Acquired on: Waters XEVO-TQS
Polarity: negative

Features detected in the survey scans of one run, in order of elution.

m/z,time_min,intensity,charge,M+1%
253.664,8.19,1.5e7,-,-
253.536,8.19,1.4e7,-,-
257.569,8.19,1.3e7,-,-
232.991,8.19,1.2e7,-,-
155.288,8.19,1.2e7,-,-
157.337,8.19,1.2e7,-,-
377.770,8.22,2.4e7,-,-
840.911,8.22,2.4e7,-,-
838.607,8.22,2.3e7,-,-
838.543,8.22,2.2e7,-,-
840.399,8.22,2.2e7,-,-
178.586,8.22,2.1e7,-,-
155.800,8.22,1.9e7,-,-
155.544,8.22,1.8e7,-,-
838.479,8.22,1.8e7,-,-
155.608,8.22,1.7e7,-,-
234.719,8.22,1.7e7,-,-
155.480,8.22,1.6e7,-,-
155.352,8.22,1.4e7,-,-
234.271,8.22,1.4e7,-,-
157.913,8.22,1.4e7,-,-
257.633,8.22,1.3e7,-,-
813.069,8.22,1.3e7,-,-
178.522,8.26,2.3e7,-,-
155.736,8.26,2.1e7,-,-
178.842,8.26,2.0e7,-,-
155.672,8.26,2.0e7,-,-
157.785,8.26,1.6e7,-,-
157.465,8.26,1.4e7,-,-
157.593,8.26,1.4e7,-,-
178.458,8.29,2.2e7,-,-
178.330,8.29,1.9e7,-,-
178.266,8.29,1.6e7,-,-
180.698,8.29,1.4e7,-,-
180.442,8.29,1.2e7,-,-
178.714,8.33,2.3e7,-,-
178.778,8.33,2.3e7,-,-
178.906,8.33,2.2e7,-,-
178.650,8.33,2.1e7,-,-
180.826,8.33,1.5e7,-,-
817.421,8.33,1.5e7,-,-
180.634,8.33,1.4e7,-,-
180.570,8.33,1.4e7,-,-
113.173,8.33,1.3e7,-,-
180.890,8.33,1.3e7,-,-
262.561,8.33,1.3e7,-,-
398.700,8.33,1.2e7,-,-
474.674,8.36,2.3e7,-,-
816.333,8.36,2.3e7,-,-
475.314,8.36,2.2e7,-,-
817.037,8.36,2.1e7,-,-
816.269,8.36,2.0e7,-,-
178.394,8.36,1.8e7,-,-
816.205,8.36,1.7e7,-,-
113.045,8.36,1.7e7,-,-
758.473,8.36,1.7e7,-,-
179.034,8.36,1.6e7,-,-
113.109,8.36,1.5e7,-,-
180.762,8.36,1.5e7,-,-
262.625,8.36,1.4e7,-,-
817.165,8.36,1.3e7,-,-
333.479,8.36,1.2e7,-,-
162.905,8.36,1.1e7,-,-
830.734,8.39,2.4e7,-,-
830.542,8.39,2.3e7,-,-
788.299,8.39,2.2e7,-,-
830.414,8.39,2.1e7,-,-
830.606,8.39,2.1e7,-,-
830.479,8.39,2.1e7,-,-
789.003,8.39,2.1e7,-,-
830.863,8.39,2.0e7,-,-
788.235,8.39,1.9e7,-,-
448.496,8.39,1.8e7,-,-
182.299,8.39,1.7e7,-,-
830.350,8.39,1.6e7,-,-
789.067,8.39,1.5e7,-,-
112.597,8.39,1.5e7,-,-
112.533,8.39,1.2e7,-,-
788.939,8.43,2.0e7,-,-
333.543,8.43,1.4e7,-,-
170.074,8.43,1.4e7,-,-
262.497,8.43,1.3e7,-,-
844.624,8.43,1.3e7,-,-
333.927,8.43,1.1e7,-,-
218.846,8.43,1.1e7,-,-
112.469,8.43,1.1e7,-,-
448.560,8.46,2.5e7,-,-
396.652,8.46,1.9e7,-,-
396.332,8.46,1.7e7,-,-
396.396,8.46,1.7e7,-,-
169.690,8.46,1.5e7,-,-
333.863,8.46,1.4e7,-,-
333.351,8.46,1.3e7,-,-
396.268,8.46,1.3e7,-,-
396.780,8.50,2.1e7,-,-
262.881,8.50,1.3e7,-,-
169.498,8.50,1.2e7,-,-
260.449,8.50,1.1e7,-,-
396.844,8.53,2.3e7,-,-
776.650,8.53,1.9e7,-,-
